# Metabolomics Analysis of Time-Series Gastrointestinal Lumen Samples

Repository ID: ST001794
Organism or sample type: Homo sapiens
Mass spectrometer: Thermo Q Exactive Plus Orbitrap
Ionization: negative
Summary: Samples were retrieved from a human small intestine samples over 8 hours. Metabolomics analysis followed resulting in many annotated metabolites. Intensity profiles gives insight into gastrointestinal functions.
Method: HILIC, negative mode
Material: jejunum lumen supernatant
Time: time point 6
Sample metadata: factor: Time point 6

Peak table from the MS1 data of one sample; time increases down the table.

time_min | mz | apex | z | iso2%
0.59 | 94.923 | 2.3e5 | - | -
0.59 | 116.919 | 1.3e5 | - | -
0.60 | 116.927 | 4.3e5 | - | -
0.61 | 92.926 | 3.5e5 | - | -
0.61 | 94.923 | 2.2e5 | - | -
0.61 | 102.955 | 1.1e5 | - | -
0.62 | 112.984 | 4.5e5 | - | -
0.62 | 92.926 | 3.3e5 | - | -
0.62 | 116.927 | 4.3e5 | - | -
0.62 | 89.023 | 4.6e5 | - | -
0.63 | 96.958 | 1.1e5 | - | -
0.64 | 112.984 | 4.2e5 | - | -
0.64 | 75.007 | 1.2e5 | - | -
0.64 | 98.937 | 9.9e4 | - | -
0.65 | 116.927 | 4.4e5 | - | -
0.66 | 92.926 | 3.5e5 | - | -
0.66 | 94.923 | 2.2e5 | - | -
0.66 | 116.919 | 1.3e5 | - | -
0.68 | 85.003 | 8.3e4 | - | -
0.69 | 116.919 | 1.2e5 | - | -
0.69 | 89.023 | 4.9e5 | - | -
0.69 | 87.007 | 1.1e5 | - | -
0.70 | 101.932 | 2.6e5 | - | -
0.70 | 116.927 | 4.5e5 | - | -
0.71 | 92.926 | 3.2e5 | - | -
0.71 | 134.893 | 1.3e5 | - | -
0.71 | 85.003 | 9.0e4 | - | -
0.72 | 116.919 | 1.2e5 | - | -
0.72 | 102.955 | 1.0e5 | - | -
0.73 | 112.984 | 5.1e5 | - | -
0.73 | 116.927 | 4.6e5 | - | -
0.73 | 119.945 | 1.6e5 | - | -
0.73 | 96.958 | 1.2e5 | - | -
0.73 | 94.923 | 2.4e5 | - | -
0.74 | 89.023 | 3.9e5 | - | -
0.74 | 84.007 | 1.9e5 | 1 | -
0.74 | 98.937 | 9.7e4 | - | -
0.75 | 112.984 | 4.5e5 | - | -
0.75 | 116.919 | 1.3e5 | - | -
0.75 | 98.937 | 1.0e5 | - | -
0.76 | 92.926 | 3.2e5 | - | -
0.77 | 75.007 | 1.1e5 | - | -
0.78 | 116.927 | 4.5e5 | - | -
0.78 | 94.923 | 2.1e5 | - | -
0.78 | 116.919 | 1.6e5 | 1 | -
0.79 | 92.926 | 3.3e5 | - | -
0.79 | 75.007 | 1.2e5 | - | -
0.79 | 89.023 | 4.7e5 | - | -
0.79 | 101.932 | 2.5e5 | - | -
0.79 | 102.955 | 1.0e5 | - | -
0.81 | 141.019 | 1.2e5 | - | -
0.81 | 118.003 | 1.0e5 | - | -
0.81 | 92.926 | 3.2e5 | - | -
0.81 | 94.923 | 2.2e5 | - | -
0.81 | 96.958 | 1.2e5 | - | -
0.82 | 116.919 | 1.3e5 | - | -
0.82 | 298.942 | 7.4e4 | - | -
0.83 | 109.998 | 7.5e4 | - | -
0.83 | 116.927 | 4.4e5 | - | -
0.83 | 90.008 | 4.3e5 | 1 | -
0.83 | 116.024 | 2.0e5 | 1 | -
0.83 | 102.955 | 1.0e5 | - | -
0.84 | 94.923 | 2.1e5 | - | -
0.84 | 92.926 | 3.2e5 | - | -
0.84 | 98.947 | 3.1e5 | - | -
0.85 | 87.002 | 2.8e5 | - | -
0.86 | 100.944 | 3.3e5 | - | -
0.86 | 101.932 | 2.4e5 | - | -
0.86 | 100.944 | 2.7e5 | - | -
0.87 | 489.276 | 3.5e5 | 1 | 5
0.87 | 92.926 | 2.6e5 | - | -
0.88 | 112.984 | 4.4e5 | - | -
0.88 | 132.019 | 9.4e4 | - | -
0.89 | 208.975 | 2.6e5 | 1 | -
0.89 | 203.000 | 9.6e4 | - | -
0.89 | 102.955 | 9.5e4 | - | -
0.89 | 92.926 | 2.9e5 | - | -
0.89 | 275.022 | 2.1e5 | 1 | -
0.90 | 301.997 | 2.5e5 | 1 | -
0.90 | 259.027 | 1.5e5 | 1 | -
0.91 | 258.991 | 1.3e5 | 1 | -
0.91 | 98.954 | 7.2e4 | - | -
0.92 | 94.003 | 4.4e5 | 1 | -
0.92 | 98.954 | 1.7e5 | - | -
0.92 | 140.984 | 1.1e5 | - | -
0.92 | 98.937 | 1.0e5 | - | -
0.92 | 85.003 | 8.0e4 | - | -
0.93 | 229.016 | 5.3e5 | 1 | 4
0.93 | 116.919 | 1.3e5 | - | -
0.93 | 144.922 | 6.3e5 | - | -
0.94 | 132.866 | 5.2e5 | - | -
0.94 | 261.006 | 3.4e5 | 1 | 6
0.94 | 218.995 | 9.1e4 | - | -
0.94 | 217.016 | 7.5e4 | - | -
0.94 | 116.927 | 4.1e5 | - | -
0.95 | 215.000 | 2.1e5 | 1 | 6
0.96 | 92.926 | 2.4e5 | - | -
0.96 | 423.001 | 1.2e5 | 1 | -
0.96 | 93.008 | 3.2e5 | - | -
0.96 | 102.955 | 8.8e4 | - | -
